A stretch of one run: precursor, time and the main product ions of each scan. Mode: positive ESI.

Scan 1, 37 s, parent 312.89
- Very strong (over 50%): 80.9481
- Strong (15 to 50%): 82.9450,90.9770,196.9614,270.0555,296.0338
- Medium (4 to 15%): 84.9597,124.8979,132.9872,164.9202,216.9564,218.9827,238.0291,252.0442,256.0399,268.0402,282.0187,295.0415

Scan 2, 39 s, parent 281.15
- Very strong (over 50%): 281.1502
- Strong (15 to 50%): 245.1286,263.1391
- Medium (4 to 15%): 147.0915,178.0864,236.1281,263.1045,264.0869,264.1230
- Weak (up to 4%): 165.1022,194.1177,204.1026,218.1176,222.1481,224.0927,246.1123,249.1235,264.1606

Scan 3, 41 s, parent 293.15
- Very strong (over 50%): 293.1506
- Strong (15 to 50%): 275.1392,276.1213
- Medium (4 to 15%): 85.0286,230.1179,247.1444,248.1275,258.1126,261.1241,262.1072,275.1035,276.0882
- Weak (up to 4%): 99.0442,111.0441,216.1035,230.0818,248.0896,277.1193

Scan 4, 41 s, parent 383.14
- Very strong (over 50%): 366.1190,383.1420
- Strong (15 to 50%): 111.0441,201.0907,274.1086,302.1032,306.0979,319.0841,320.0775,320.1149,321.1000,338.1249,347.1225,348.1097,349.0900,365.0899,365.1364,367.1032

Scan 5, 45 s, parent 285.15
- Very strong (over 50%): 197.0925,222.0770,226.1438,239.1038,239.1401,240.0878,244.9989,252.1093,268.0818,270.1205
- Strong (15 to 50%): 130.1588,151.0865,152.0708,179.0703,193.0852,225.1226,240.1238,267.0955

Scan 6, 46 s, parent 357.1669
- Very strong (over 50%): 357.1663
- Strong (15 to 50%): 254.1626
- Weak (up to 4%): 85.0285,130.0864,156.1023,198.1125,211.1073,223.1444,225.1375,239.1386,242.1029,255.1662,268.1188,298.1517,305.1016,323.1130,340.1029,341.1316

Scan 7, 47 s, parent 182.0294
- Very strong (over 50%): 113.9638,159.0133
- Strong (15 to 50%): 116.9663,130.9821,131.9743,144.9976,159.9693
- Medium (4 to 15%): 90.9478,133.0496,141.9587,154.9076,156.9978,160.0136
- Weak (up to 4%): 80.9452,97.9690,105.9632,112.9666,115.0392

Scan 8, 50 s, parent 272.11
- Very strong (over 50%): 137.0390
- Strong (15 to 50%): 133.0172,177.0703,214.9417
- Medium (4 to 15%): 119.0285,151.0281,174.9858,195.0809,197.0060,215.0172,232.9526,255.0473,272.1093
- Weak (up to 4%): 111.0441,135.0438,137.0603,166.0864,227.1754

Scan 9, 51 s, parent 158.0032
- Very strong (over 50%): 125.0026
- Strong (15 to 50%): 97.0077,106.9921
- Medium (4 to 15%): 78.9973,84.9599,128.9508
- Weak (up to 4%): 85.0286,99.0441,102.9704,111.9684,113.9638,116.9662,126.0059,130.9820,144.9976,146.9614,148.0186,158.0030

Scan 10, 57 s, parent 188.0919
- Very strong (over 50%): 84.0446,128.0707
- Strong (15 to 50%): 83.0494,85.0286,111.0442,126.0551,146.0813,170.0813,188.0918
- Medium (4 to 15%): 86.0603,87.0443,97.0285,110.0602,114.0550,129.0547,152.0707,156.0656,171.0233

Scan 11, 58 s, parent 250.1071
- Very strong (over 50%): 250.1079
- Medium (4 to 15%): 97.0286,98.0602,111.0443,126.0550,138.0550,140.0704,156.0657,168.0658,174.0770,200.0923,204.1019,205.0980,218.1028,226.9550,232.0979,233.0970,233.1287

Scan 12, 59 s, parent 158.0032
- Very strong (over 50%): 125.0026
- Strong (15 to 50%): 97.0077,106.9921
- Medium (4 to 15%): 78.9973,128.9508,135.9454,146.9614,153.9560
- Weak (up to 4%): 88.9686,90.9478,99.0441,107.9506,114.9716,125.9611,126.0060,130.0081,148.0186,158.0030

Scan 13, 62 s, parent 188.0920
- Very strong (over 50%): 84.0446,128.0707
- Strong (15 to 50%): 83.0494,85.0286,86.0602,110.0602,111.0442,126.0551,129.0547,146.0813,170.0817,188.0918
- Medium (4 to 15%): 82.0652,87.0442,96.0445,100.0759,114.0551,156.0655

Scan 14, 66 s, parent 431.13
- Very strong (over 50%): 431.1260
- Strong (15 to 50%): 333.0978,351.0705,351.1081,361.0925,379.0638,379.1024,396.1003,397.1137
- Medium (4 to 15%): 259.0962,287.0918,315.0860,368.1018,369.0787,369.1206,378.0875,386.1068,397.0707

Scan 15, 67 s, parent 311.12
- Very strong (over 50%): 293.1131,311.1232
- Strong (15 to 50%): 184.1445,275.1024,294.0991
- Medium (4 to 15%): 154.0869,204.1022,231.1132,247.1082,248.0900,249.1240,251.1026,265.1199,266.1004,267.1344,276.0862,293.1967,295.1274

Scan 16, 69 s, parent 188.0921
- Very strong (over 50%): 84.0446,128.0706
- Strong (15 to 50%): 83.0493,86.0603,110.0601,111.0442,114.0552,126.0550,146.0813,156.0657,170.0815,188.0926
- Medium (4 to 15%): 85.0285,96.0445,97.0284,100.0755,129.0548,129.0740

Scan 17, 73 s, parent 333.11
- Very strong (over 50%): 333.1141
- Strong (15 to 50%): 160.0971
- Medium (4 to 15%): 125.0599,163.0756,253.0702,271.0801,281.0991,299.0750
- Weak (up to 4%): 83.0494,95.0492,111.0440,128.0707,137.0601,153.0544,187.0584,207.0657,271.1281,316.1297

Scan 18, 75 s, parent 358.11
- Very strong (over 50%): 154.0864,171.1135,172.0972,259.0974,277.0717,295.0821,305.1022,323.0784,340.1030,341.0911,341.1343,358.1110
- Strong (15 to 50%): 231.0655,249.0768,294.0975,322.0920,323.1151,324.1117

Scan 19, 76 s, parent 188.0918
- Very strong (over 50%): 128.0707
- Strong (15 to 50%): 83.0495,84.0446,86.0602,111.0441,114.0550,126.0549,146.0813,156.0657,170.0815,188.0933
- Medium (4 to 15%): 85.0286,87.0443,96.0444,97.0285,110.0603,129.0549,129.0741

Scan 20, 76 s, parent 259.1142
- Very strong (over 50%): 259.1147
- Medium (4 to 15%): 107.0857,110.0599,112.0757,124.0756,125.0598,126.0547,168.0656,214.1075,235.9507,236.9506,242.1016
- Weak (up to 4%): 109.0649,140.0704,167.0698,179.0693,195.0655,243.0863

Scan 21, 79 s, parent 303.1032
- Very strong (over 50%): 303.1035
- Medium (4 to 15%): 97.0646,111.0442,114.0549,140.0704,152.0710,161.0591,163.0755,177.0548,181.0855,195.0652,212.0912,223.0606,223.0957,226.8934,269.0653,269.1025,287.0739

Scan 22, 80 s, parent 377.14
- Very strong (over 50%): 377.1411
- Medium (4 to 15%): 325.0909,343.1013,360.1172
- Weak (up to 4%): 95.0489,125.0601,126.0552,138.0549,147.0812,149.0595,237.0758,261.0754,297.0960,307.0789,315.1028,332.1206,359.0848,359.1253

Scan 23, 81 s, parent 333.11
- Very strong (over 50%): 333.1143
- Medium (4 to 15%): 111.0442,253.0710,271.0815
- Weak (up to 4%): 99.0444,128.0708,137.0601,152.0705,163.0759,187.0581,207.0650,235.0974,271.1275,281.0655,281.1020,289.1153,299.0741,316.1267

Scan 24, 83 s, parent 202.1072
- Very strong (over 50%): 75.0444,84.0446,99.0442,126.0550,202.1071
- Strong (15 to 50%): 83.0493,85.0284,97.0648,98.0602,100.0758,110.0604,111.0441,124.0760,125.0598,128.0707,142.0869,170.0819,184.0968

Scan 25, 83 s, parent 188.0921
- Very strong (over 50%): 128.0707
- Strong (15 to 50%): 83.0494,84.0447,111.0442,114.0552,126.0551,146.0813,156.0656,170.0813,188.0931
- Medium (4 to 15%): 85.0286,86.0603,96.0444,97.0286,98.0601,110.0602,129.0547,129.0738

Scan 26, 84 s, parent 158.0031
- Very strong (over 50%): 125.0027
- Strong (15 to 50%): 97.0077,106.9921,128.9508,146.9615
- Medium (4 to 15%): 78.9973,88.9686,90.9478,107.9505,125.9611,135.9455,153.9561
- Weak (up to 4%): 89.9400,108.9584,114.9716,126.0061,148.0187,158.0033

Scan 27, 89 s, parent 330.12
- Very strong (over 50%): 179.0706,295.0802,330.1176
- Strong (15 to 50%): 95.0492,98.9841,138.0549,161.0964,175.0764,177.0906,203.0698,221.0815,231.0652,249.0754,249.1130,267.0856,277.1084,295.1164,313.0937

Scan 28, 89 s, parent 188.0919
- Very strong (over 50%): 128.0707,146.0813
- Strong (15 to 50%): 84.0445,111.0442,114.0552,156.0657,170.0812,188.0933
- Medium (4 to 15%): 83.0494,86.0602,96.0444,97.0286,98.0600,110.0603,126.0552,129.0546,129.0743,147.0849

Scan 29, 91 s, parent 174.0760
- Very strong (over 50%): 132.0657
- Strong (15 to 50%): 100.0394,114.0551,128.0707,142.0501
- Medium (4 to 15%): 86.0602,88.0759,96.0446,126.9555,133.0690,144.9662,156.0657,156.1020,174.0760
- Weak (up to 4%): 82.0290,129.0737,133.9500,142.0867

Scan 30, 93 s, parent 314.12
- Very strong (over 50%): 297.1042,314.1234
- Strong (15 to 50%): 83.0494,107.0854,147.0808,153.0549,161.0961,163.0752,191.0702,205.0856,233.0808,251.0908,261.0749,279.0873,296.0760,296.1124,297.1427,298.0919

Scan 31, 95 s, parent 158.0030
- Very strong (over 50%): 125.0025
- Strong (15 to 50%): 97.0077,106.9920,128.9507,146.9614
- Medium (4 to 15%): 78.9973,88.9685,90.9478,107.9504,125.9610,135.9454,153.9560
- Weak (up to 4%): 89.9399,108.9582,114.9715,126.0060,148.0186,158.0032

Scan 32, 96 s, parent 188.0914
- Very strong (over 50%): 128.0706,146.0812
- Strong (15 to 50%): 83.0493,84.0448,86.0602,111.0441,114.0549,126.0549,156.0654,170.0811,188.0931
- Medium (4 to 15%): 85.0285,87.0442,96.0445,97.0285,110.0601,129.0546,142.0862

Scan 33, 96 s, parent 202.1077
- Very strong (over 50%): 75.0444,84.0446,128.0707,202.1072
- Strong (15 to 50%): 83.0493,85.0286,97.0650,98.0601,99.0441,110.0601,111.0438,125.0598,126.0551,140.0707,142.0863,170.0816,184.9693,186.1127

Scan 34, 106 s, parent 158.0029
- Very strong (over 50%): 125.0025
- Strong (15 to 50%): 97.0076,106.9920,128.9507,135.9454,146.9613
- Medium (4 to 15%): 78.9972,88.9685,90.9477,107.9504,125.9610,153.9560
- Weak (up to 4%): 89.9399,108.9581,114.9715,126.0060,148.0185,158.0031

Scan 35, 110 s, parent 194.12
- Very strong (over 50%): 194.1176
- Strong (15 to 50%): 89.0598,135.0441
- Medium (4 to 15%): 133.0860,136.0476
- Weak (up to 4%): 107.0491,121.0648,135.0803,149.0600,149.0964,150.0915,151.0968,166.0862,170.9730,176.0702,176.1068,177.1017,178.1231

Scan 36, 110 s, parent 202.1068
- Very strong (over 50%): 84.0446,128.0706,202.1071
- Strong (15 to 50%): 75.0443,83.0495,86.0602,87.0441,97.0648,98.0602,99.0441,110.0602,111.0442,124.0760,125.0598,126.0548,140.0707,142.0864,170.0817

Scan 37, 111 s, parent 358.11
- Very strong (over 50%): 215.1391,259.0979,295.0812,305.0645,322.0934,323.0769,323.1123,341.1270
- Strong (15 to 50%): 179.0701,207.0652,277.0704,287.0922,294.1003,295.1170,305.1015,340.1031,342.1208,358.1074

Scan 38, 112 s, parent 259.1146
- Very strong (over 50%): 259.1148
- Medium (4 to 15%): 138.0549,168.0656,218.1025
- Weak (up to 4%): 86.0965,95.0491,99.0435,107.0857,109.0648,111.0443,113.0599,121.0648,126.0548,149.0593,167.0701,195.0653,196.0963,225.0753

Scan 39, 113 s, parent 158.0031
- Very strong (over 50%): 125.0025
- Strong (15 to 50%): 97.0076,106.9919,128.9507,146.9613
- Medium (4 to 15%): 78.9972,88.9685,90.9477,107.9504,125.9609,135.9453,153.9559
- Weak (up to 4%): 89.9398,108.9582,114.9715,126.0059,148.0183,158.0025

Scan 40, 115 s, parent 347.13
- Very strong (over 50%): 347.1290
- Strong (15 to 50%): 136.0618
- Medium (4 to 15%): 249.0750,267.0855,285.0951,295.0800,313.0893,313.1228,329.1122
- Weak (up to 4%): 111.0438,126.0549,135.0804,141.0544,175.0749,179.0703,258.1119,330.0982,331.1317

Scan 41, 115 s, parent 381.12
- Very strong (over 50%): 364.1003,381.1233
- Strong (15 to 50%): 290.1024,299.0912,317.1092,318.0972,336.1111,337.1406,345.1024,346.0945,346.1331,363.1147,363.1566,364.1486,365.1313
- Medium (4 to 15%): 159.0804,213.0914,319.1256

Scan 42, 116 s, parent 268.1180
- Very strong (over 50%): 250.1068,268.1184
- Strong (15 to 50%): 204.1016,232.0966,251.1070
- Medium (4 to 15%): 95.0493,109.0647,111.0441,135.0803,159.0807,163.0753,176.1074,178.0861,205.0858,206.0820,222.1126,251.1395,252.0868

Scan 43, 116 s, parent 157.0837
- Very strong (over 50%): 125.0025
- Strong (15 to 50%): 97.0077,106.9920,157.0838
- Medium (4 to 15%): 78.9972
- Weak (up to 4%): 112.0758,130.0078,148.0185

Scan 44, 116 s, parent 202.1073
- Very strong (over 50%): 128.0706,202.1079
- Strong (15 to 50%): 83.0493,84.0445,86.0603,86.0965,97.0649,99.0441,110.0602,111.0440,124.0758,125.0598,126.0549,132.1019,140.0708,142.0863,143.0705,170.0816

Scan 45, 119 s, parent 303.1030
- Very strong (over 50%): 303.1026
- Strong (15 to 50%): 167.0819,223.0975,241.0701
- Medium (4 to 15%): 109.0646,111.0440,123.0801,125.0598,147.0804,152.0701,167.0695,177.0531,205.0857,269.0654,269.1021,271.1285,287.0745,287.1106

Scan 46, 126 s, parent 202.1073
- Very strong (over 50%): 128.0705,202.1070
- Strong (15 to 50%): 75.0443,83.0493,84.0446,86.0602,87.0441,97.0647,98.0602,99.0443,110.0601,111.0441,124.0757,125.0599,126.0550,142.0868,152.0709,170.0815

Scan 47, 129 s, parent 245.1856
- Very strong (over 50%): 100.1121,245.1859
- Strong (15 to 50%): 209.1650
- Medium (4 to 15%): 83.0856,85.0285,86.0966,101.1153,111.0441,117.1386,125.0597,210.1684,227.1755
- Weak (up to 4%): 83.0494,100.0756,110.0600,128.0706,170.0806,210.1487

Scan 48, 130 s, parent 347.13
- Very strong (over 50%): 347.1288
- Strong (15 to 50%): 313.0908
- Medium (4 to 15%): 136.0619,138.0546,203.0709,221.0806,249.0742,249.1133,267.0857,277.1058,295.0810,313.1231,329.1079,330.1431
- Weak (up to 4%): 113.0599,125.0596,151.0754,285.0949

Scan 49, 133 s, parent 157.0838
- Very strong (over 50%): 125.0025
- Strong (15 to 50%): 97.0076,106.9919
- Medium (4 to 15%): 78.9972,157.0843
- Weak (up to 4%): 97.0648,111.0806,130.0077,139.0758,140.1069,148.0188

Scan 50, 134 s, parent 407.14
- Very strong (over 50%): 407.1435
- Strong (15 to 50%): 389.1308,390.1206
- Medium (4 to 15%): 83.0494,110.0602,111.0441,124.0754,126.0548,157.1015,164.0705,225.0904,297.1107,344.1172,345.1446,347.1239,362.1280,372.1096,391.1100

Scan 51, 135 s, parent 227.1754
- Very strong (over 50%): 227.1756
- Strong (15 to 50%): 96.0808,114.0914,209.1649
- Medium (4 to 15%): 113.1073,210.1682
- Weak (up to 4%): 79.0545,97.0649,97.0842,100.1122,115.0752,115.0945,163.9406,168.0657,181.9513,182.0806,210.0755,210.1108

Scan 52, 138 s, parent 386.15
- Very strong (over 50%): 305.1017,333.0977,351.1085,369.1203,386.1463
- Strong (15 to 50%): 159.0807,217.0869,231.1015,233.0815,243.1008,259.0958,277.1064,287.0909,323.0775,323.1149,351.1442,352.1088,370.1133

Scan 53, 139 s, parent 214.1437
- Very strong (over 50%): 214.1436
- Strong (15 to 50%): 119.0855,136.1122,154.1227,196.1332
- Medium (4 to 15%): 93.0700,95.0493,95.0855,105.0700,107.0854,109.0647,133.1013,142.0861,151.0761,155.0706,169.0866,178.1228,179.0703

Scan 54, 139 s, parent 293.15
- Very strong (over 50%): 293.1501
- Strong (15 to 50%): 276.1233
- Medium (4 to 15%): 111.0441,124.0757,230.1180,247.1064,247.1458,248.0905,258.1135,275.1031,275.1391,276.0876
- Weak (up to 4%): 85.0285,122.0711,230.0811,248.1292,249.1236,261.1234

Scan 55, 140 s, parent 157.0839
- Very strong (over 50%): 125.0026
- Strong (15 to 50%): 97.0077,106.9920
- Medium (4 to 15%): 78.9973,157.0843
- Weak (up to 4%): 93.0701,97.0649,98.0602,99.0440,100.0757,111.0807,112.0759,130.0081,139.0756,140.1071,148.0186

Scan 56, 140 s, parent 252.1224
- Very strong (over 50%): 234.1126
- Strong (15 to 50%): 235.1143,252.1232
- Medium (4 to 15%): 104.1070,206.1174,207.1136,208.0959,216.1025
- Weak (up to 4%): 99.0442,119.0856,124.0761,135.0807,147.0804,162.0915,164.1072,166.0865,192.1026,235.1441

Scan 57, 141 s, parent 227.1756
- Very strong (over 50%): 227.1758
- Strong (15 to 50%): 96.0809,114.0915,209.1651
- Weak (up to 4%): 79.0545,97.0650,97.0841,100.1121,113.1074,115.0754,115.0949,136.0757,163.9405,168.1019,181.9515,182.0811,210.0761,210.1683

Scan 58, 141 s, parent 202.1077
- Very strong (over 50%): 83.0494,110.0602,111.0443,128.0707,202.1076
- Strong (15 to 50%): 84.0446,86.0604,87.0442,97.0649,99.0442,101.0600,125.0598,139.0754,142.0863,143.0710,152.0705,170.0814,185.0824

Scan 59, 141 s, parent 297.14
- Very strong (over 50%): 297.1435
- Strong (15 to 50%): 124.0759,234.1116,235.1100,252.0852,252.1224,261.1252,262.1060,279.0968,279.1332,280.0825,280.1187
- Medium (4 to 15%): 147.0806,208.0976,220.0970,234.0770,235.1437,253.1193

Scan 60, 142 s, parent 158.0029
- Very strong (over 50%): 125.0026
- Strong (15 to 50%): 97.0077,106.9920,128.9508,135.9454,146.9614
- Medium (4 to 15%): 78.9973,88.9685,90.9478,107.9505,114.0915,115.0467,125.9610,153.9561
- Weak (up to 4%): 100.0757,126.0059,140.1069,148.0185

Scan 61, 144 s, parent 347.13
- Very strong (over 50%): 347.1291
- Strong (15 to 50%): 313.0911
- Medium (4 to 15%): 95.0492,99.0442,111.0442,136.0619,175.0750,221.0814,249.0764,249.1118,267.0855,277.1055,285.0958,295.0813,295.1162,316.1375,329.1125,331.0988

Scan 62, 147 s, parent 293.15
- Very strong (over 50%): 293.1500
- Strong (15 to 50%): 276.1237
- Medium (4 to 15%): 113.0597,173.0961,204.1023,230.0820,230.1183,247.1448,248.0926,248.1292,249.1244,258.1117,261.1227,262.1074,275.1021,275.1379,276.0882,277.1188

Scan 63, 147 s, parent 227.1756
- Very strong (over 50%): 227.1757
- Strong (15 to 50%): 96.0808,114.0914,209.1650
- Medium (4 to 15%): 100.1121,210.1681
- Weak (up to 4%): 79.0545,97.0649,97.0842,112.1122,113.1074,115.0755,115.0947,163.9402,182.0807,210.0774,210.1124,210.1489

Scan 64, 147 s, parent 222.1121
- Very strong (over 50%): 222.1129
- Strong (15 to 50%): 117.0546,163.0756,176.1073,204.1023
- Medium (4 to 15%): 91.0543,119.0494,120.0807,135.0443,145.0648,149.0233,163.0393,176.9807,177.0892,178.0861,178.1229,199.9972,205.1348

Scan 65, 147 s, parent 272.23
- Very strong (over 50%): 227.1758
- Strong (15 to 50%): 209.1651,228.1791
- Medium (4 to 15%): 96.0809,114.0915
- Weak (up to 4%): 100.1121,109.0650,113.1074,163.0758,165.0911,191.0705,198.1126,209.0807,210.1688,237.0759,240.1261,254.1390,255.0854

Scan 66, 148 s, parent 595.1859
- Very strong (over 50%): 595.1833
- Strong (15 to 50%): 299.1100,461.1630
- Medium (4 to 15%): 201.0736
- Weak (up to 4%): 99.0438,170.0795,277.8379,329.8014,347.1319

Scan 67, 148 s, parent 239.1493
- Very strong (over 50%): 89.0599
- Strong (15 to 50%): 133.0860
- Medium (4 to 15%): 90.0631,134.0892,177.1125,204.1023,222.1129,239.1468
- Weak (up to 4%): 87.0442,107.0704,151.0968,166.0864,176.1072,194.0803,195.1244,204.1385,216.0546,222.1481

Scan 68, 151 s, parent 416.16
- Very strong (over 50%): 154.0865,172.0969,245.1503,317.1019,335.1137,363.1083,381.1202
- Strong (15 to 50%): 141.0546,201.0905,229.0866,275.0906,289.1078,335.0770,345.0981,353.1258,381.0809,382.1190,399.1272

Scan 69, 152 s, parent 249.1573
- Very strong (over 50%): 249.1574
- Medium (4 to 15%): 231.1498
- Weak (up to 4%): 95.0493,105.0697,111.0438,136.0741,203.9377,204.1023,226.9545,231.1127,232.0096,232.0593,232.0964,232.1334,232.1515

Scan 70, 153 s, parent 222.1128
- Very strong (over 50%): 176.1072,204.1021,222.1128
- Strong (15 to 50%): 205.1337
- Medium (4 to 15%): 117.0546,119.0493,147.0680,161.0837,163.0391,177.1113,178.1230,199.9968,205.1050
- Weak (up to 4%): 135.0444,148.0764,163.0754,176.9807,204.1389

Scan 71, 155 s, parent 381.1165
- Very strong (over 50%): 363.1127,364.1047,381.1213
- Strong (15 to 50%): 175.0757,215.1066,229.0864,290.1024,299.0919,317.1066,318.0982,319.1274,335.1162,336.1093,345.1018,346.0922,363.1540,364.1452,365.1302

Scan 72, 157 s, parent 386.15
- Very strong (over 50%): 305.1018,323.1131,333.0965,351.1087,369.1179
- Strong (15 to 50%): 163.0755,189.0909,201.0909,215.1069,233.0811,259.0956,263.0907,277.1071,287.0916,287.1268,352.1087,368.1356,370.1167

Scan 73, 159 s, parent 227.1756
- Very strong (over 50%): 100.1121
- Strong (15 to 50%): 114.0914,209.1649,227.1756
- Medium (4 to 15%): 83.0857,101.1154,210.1683
- Weak (up to 4%): 115.0947,117.1387,139.0865

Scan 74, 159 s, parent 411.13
- Very strong (over 50%): 348.1095,377.1270,393.1221,394.1079,411.1279
- Strong (15 to 50%): 114.0915,239.1068,285.1125,329.1027,331.1194,347.1166,349.1330,365.1321,375.1065,376.1060,377.0875,394.1560,395.1375

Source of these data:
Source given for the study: environmental samples
MS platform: Q Exactive
Preparation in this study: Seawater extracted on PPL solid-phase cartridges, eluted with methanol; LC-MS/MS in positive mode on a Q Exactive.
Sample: method: positive mode; material: seawater dissolved organic matter; extract: PPL solid-phase extraction
Title: Marine DOM Hawaii K-Bay Survey
Tags: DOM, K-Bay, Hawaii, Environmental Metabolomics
